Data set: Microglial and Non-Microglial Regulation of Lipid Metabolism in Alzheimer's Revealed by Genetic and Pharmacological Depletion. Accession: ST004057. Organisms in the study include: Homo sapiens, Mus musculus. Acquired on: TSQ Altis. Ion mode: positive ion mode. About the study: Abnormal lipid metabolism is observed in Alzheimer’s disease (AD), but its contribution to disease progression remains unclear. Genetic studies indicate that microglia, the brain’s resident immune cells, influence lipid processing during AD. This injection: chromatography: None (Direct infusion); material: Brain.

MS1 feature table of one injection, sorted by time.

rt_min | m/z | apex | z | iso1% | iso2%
0.70 | 563.6 | 5.7e5 | - | - | -
0.70 | 564.9 | 5.2e5 | - | - | -
0.71 | 643.7 | 5.8e5 | - | - | -
0.71 | 798.0 | 5.4e5 | - | - | -
0.71 | 647.0 | 4.8e5 | - | - | -
0.72 | 667.2 | 6.2e5 | - | - | -
0.72 | 840.0 | 5.5e5 | - | - | -
0.73 | 648.4 | 5.3e5 | - | - | -
0.73 | 644.8 | 5.0e5 | - | - | -
0.73 | 900.0 | 4.7e5 | - | - | -
0.73 | 956.5 | 4.6e5 | - | - | -
0.74 | 552.9 | 9.2e5 | - | - | -
0.74 | 556.3 | 5.5e5 | - | - | -
0.74 | 709.2 | 4.8e5 | - | - | -
0.74 | 993.4 | 4.8e5 | - | - | -
0.75 | 585.1 | 7.1e5 | - | - | -
0.76 | 673.4 | 7.8e5 | - | - | -
0.76 | 851.5 | 7.3e5 | - | - | -
0.76 | 804.0 | 5.7e5 | - | - | -
0.76 | 513.0 | 4.6e5 | - | - | -
0.77 | 859.2 | 4.6e5 | - | - | -
0.78 | 507.3 | 1.2e6 | - | - | -
0.78 | 670.6 | 5.5e5 | - | - | -
0.78 | 969.7 | 5.4e5 | - | - | -
0.78 | 747.5 | 5.0e5 | - | - | -
0.78 | 577.6 | 4.4e5 | - | - | -
0.79 | 721.0 | 5.1e5 | - | - | -
0.79 | 685.9 | 4.7e5 | - | - | -
0.79 | 665.5 | 4.5e5 | 1 | 60 | -
0.79 | 904.4 | 4.4e5 | - | - | -
0.79 | 518.4 | 4.3e5 | - | - | -
0.79 | 841.9 | 6.8e5 | - | - | -
0.79 | 754.2 | 5.1e5 | - | - | -
0.79 | 620.4 | 4.6e5 | - | - | -
0.80 | 558.5 | 8.9e5 | - | - | -
0.80 | 556.7 | 8.8e5 | 1 | 55 | -
0.80 | 561.3 | 7.5e5 | - | - | -
0.80 | 563.4 | 5.2e5 | - | - | -
0.80 | 934.4 | 4.4e5 | - | - | -
0.81 | 510.8 | 5.6e5 | - | - | -
0.81 | 682.2 | 5.5e5 | - | - | -
0.81 | 938.4 | 5.4e5 | - | - | -
0.81 | 610.6 | 5.1e5 | - | - | -
0.81 | 940.6 | 4.3e5 | - | - | -
0.82 | 536.0 | 5.6e5 | - | - | -
0.82 | 592.5 | 4.8e5 | - | - | -
0.82 | 533.9 | 4.6e5 | - | - | -
0.82 | 551.4 | 4.5e5 | - | - | -
0.83 | 583.6 | 6.8e5 | - | - | -
0.83 | 606.9 | 4.5e5 | - | - | -
0.84 | 603.4 | 7.3e5 | - | - | -
0.84 | 519.2 | 7.1e5 | - | - | -
0.84 | 517.0 | 6.7e5 | - | - | -
0.84 | 566.9 | 4.3e5 | - | - | -
0.84 | 598.9 | 7.3e5 | - | - | -
0.84 | 600.6 | 4.6e5 | - | - | -
0.85 | 651.7 | 5.4e5 | - | - | -
0.85 | 751.8 | 4.9e5 | - | - | -
0.85 | 551.0 | 4.4e5 | - | - | -
0.87 | 589.1 | 9.5e5 | - | - | -
0.87 | 744.5 | 5.0e5 | - | - | -
0.87 | 962.3 | 4.5e5 | - | - | -
0.88 | 735.7 | 7.4e5 | - | - | -
0.88 | 918.4 | 5.6e5 | - | - | -
0.88 | 920.2 | 5.2e5 | - | - | -
0.88 | 998.2 | 4.7e5 | - | - | -
0.88 | 673.5 | 4.3e5 | - | - | -
0.89 | 568.4 | 4.8e5 | - | - | -
0.90 | 820.3 | 4.8e5 | - | - | -
0.90 | 959.9 | 4.6e5 | - | - | -
0.90 | 640.4 | 4.6e5 | - | - | -
0.90 | 625.7 | 4.5e5 | - | - | -
0.90 | 705.6 | 7.4e5 | - | - | -
0.91 | 552.3 | 7.2e5 | - | - | -
0.91 | 551.4 | 6.1e5 | - | - | -
0.91 | 555.1 | 4.5e5 | - | - | -
0.92 | 553.0 | 6.8e5 | - | - | -
0.92 | 554.0 | 5.3e5 | - | - | -
0.92 | 933.7 | 4.7e5 | - | - | -
0.93 | 689.3 | 4.7e5 | - | - | -
0.94 | 588.4 | 4.4e5 | - | - | -
0.95 | 576.3 | 4.8e5 | - | - | -
0.95 | 644.7 | 5.1e5 | - | - | -
0.95 | 584.6 | 4.5e5 | - | - | -
0.95 | 627.6 | 4.3e5 | - | - | -
0.95 | 711.1 | 4.3e5 | - | - | -
0.96 | 516.9 | 6.7e5 | - | - | -
0.96 | 871.9 | 5.2e5 | - | - | -
0.97 | 908.6 | 7.1e5 | 1 | 79 | -
0.97 | 906.8 | 6.1e5 | - | - | -
0.98 | 571.0 | 5.1e5 | - | - | -
0.99 | 506.7 | 7.8e5 | - | - | -
0.99 | 590.3 | 5.0e5 | - | - | -
0.99 | 673.2 | 4.5e5 | - | - | -
0.99 | 551.2 | 4.3e5 | - | - | -
1.00 | 697.9 | 5.2e5 | - | - | -
5.02 | 638.2 | 4.5e5 | - | - | -
5.02 | 747.8 | 4.4e5 | - | - | -
5.03 | 862.5 | 6.9e5 | - | - | -
5.03 | 746.2 | 5.3e5 | - | - | -
